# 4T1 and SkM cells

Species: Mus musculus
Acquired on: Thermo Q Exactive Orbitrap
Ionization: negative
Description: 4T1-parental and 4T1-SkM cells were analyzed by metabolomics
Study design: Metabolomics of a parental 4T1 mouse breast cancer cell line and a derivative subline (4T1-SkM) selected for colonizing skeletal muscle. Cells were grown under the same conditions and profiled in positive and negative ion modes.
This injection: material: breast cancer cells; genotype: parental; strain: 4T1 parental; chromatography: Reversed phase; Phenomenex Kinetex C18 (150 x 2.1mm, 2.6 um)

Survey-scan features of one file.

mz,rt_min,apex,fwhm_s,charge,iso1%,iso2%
300.102,3.67,5.7e3,9,-,-,-
525.201,3.67,5.7e3,11,-,-,-
361.278,3.67,4.8e3,20,-,-,-
337.236,3.67,4.7e3,15,-,-,-
761.561,3.67,4.4e3,11,-,-,-
116.024,3.68,2.3e4,5,-,-,-
130.027,3.68,1.4e4,8,-,-,-
142.015,3.68,1.2e4,10,-,-,-
144.019,3.68,1.0e4,9,-,-,-
144.043,3.68,9.9e3,8,-,-,-
171.030,3.68,6.7e3,7,-,-,-
223.125,3.68,4.1e3,15,-,-,-
229.084,3.68,4.0e3,8,-,-,-
176.057,3.68,3.4e3,8,-,-,-
283.191,3.68,3.4e3,4,-,-,-
701.595,3.69,5.4e4,43,1,59,19
403.289,3.69,9.9e3,26,-,-,-
536.407,3.69,8.7e3,12,-,-,-
618.485,3.69,8.1e3,34,1,38,-
160.937,3.69,7.4e3,14,-,-,-
759.509,3.69,6.7e3,10,-,-,-
513.360,3.69,5.2e3,20,-,-,-
187.006,3.69,4.4e3,4,-,-,-
669.299,3.69,4.3e3,9,-,-,-
215.051,3.69,3.1e3,4,-,-,-
535.352,3.69,3.1e3,3,-,-,-
417.323,3.69,3.0e3,6,-,-,-
766.560,3.69,2.9e3,6,-,-,-
468.289,3.70,1.1e4,13,-,-,-
461.349,3.70,1.1e4,12,-,-,-
351.220,3.70,9.7e3,9,-,-,-
591.321,3.70,7.1e3,11,-,-,-
592.324,3.70,4.4e3,8,-,-,-
369.258,3.71,4.0e3,3,-,-,-
160.942,3.73,4.9e3,17,-,-,-
671.352,3.73,3.3e3,8,-,-,-
108.901,3.73,7.1e3,4,-,-,-
329.288,3.73,3.6e3,2,-,-,-
216.853,3.74,1.0e5,8,-,-,-
137.939,3.74,6.2e4,41,-,-,-
174.886,3.74,6.0e4,11,-,-,-
687.579,3.74,4.3e4,21,1,52,16
256.846,3.74,2.5e4,4,-,-,-
223.798,3.74,2.0e4,5,-,-,-
747.518,3.74,1.3e4,11,1,70,-
214.859,3.74,1.2e4,3,-,-,-
298.943,3.74,9.8e3,4,-,-,-
297.280,3.74,8.6e3,3,-,-,-
232.846,3.74,6.2e3,5,-,-,-
407.265,3.74,5.7e3,26,-,-,-
200.986,3.74,4.8e3,9,-,-,-
257.846,3.74,4.3e3,9,-,-,-
760.512,3.74,4.2e3,11,-,-,-
275.055,3.75,1.0e5,22,-,-,-
160.934,3.75,8.9e4,2,-,-,-
146.045,3.75,3.9e4,2,-,-,-
277.051,3.75,3.4e4,23,-,-,-
173.056,3.75,3.1e4,2,-,-,-
453.271,3.75,3.0e4,13,1,32,-
201.087,3.75,2.7e4,2,-,-,-
161.913,3.75,2.4e4,4,-,-,-
164.034,3.75,2.3e4,4,-,-,-
154.965,3.75,1.9e4,3,-,-,-
154.050,3.75,1.7e4,3,-,-,-
521.392,3.75,1.6e4,5,1,30,-
152.985,3.75,1.5e4,2,-,-,-
201.906,3.75,1.3e4,3,-,-,-
411.170,3.75,1.1e4,10,-,-,-
139.014,3.75,1.1e4,3,-,-,-
580.360,3.75,9.8e3,5,-,-,-
112.014,3.75,9.4e3,4,-,-,-
95.951,3.75,9.1e3,2,-,-,-
276.054,3.75,7.9e3,13,-,-,-
822.578,3.75,7.9e3,2,-,-,-
175.886,3.75,7.9e3,4,-,-,-
130.956,3.76,1.0e5,2,-,-,-
170.045,3.76,8.3e4,2,-,-,-
174.040,3.76,4.0e4,4,-,-,-
196.023,3.76,3.6e4,2,-,-,-
176.883,3.76,2.4e4,4,-,-,-
216.062,3.76,2.2e4,2,-,-,-
102.018,3.76,1.9e4,2,-,-,-
202.046,3.76,1.7e4,2,-,-,-
138.969,3.76,1.4e4,12,-,-,-
201.076,3.76,1.2e4,2,-,-,-
286.083,3.76,9.0e3,17,-,-,-
856.607,3.76,8.5e3,2,-,-,-
794.547,3.76,8.1e3,2,-,-,-
231.087,3.76,7.8e3,2,-,-,-
104.953,3.77,9.4e4,2,-,-,-
210.931,3.77,7.1e4,3,-,-,-
818.593,3.77,5.9e4,3,1,58,-
131.034,3.77,5.7e4,4,-,-,-
832.608,3.77,5.1e4,3,1,48,-
180.972,3.77,5.0e4,2,-,-,-
846.623,3.77,4.8e4,3,1,47,-
286.912,3.77,4.7e4,2,-,-,-
232.924,3.77,4.4e4,4,-,-,-
804.577,3.77,4.4e4,3,1,46,-
155.990,3.77,4.0e4,2,-,-,-
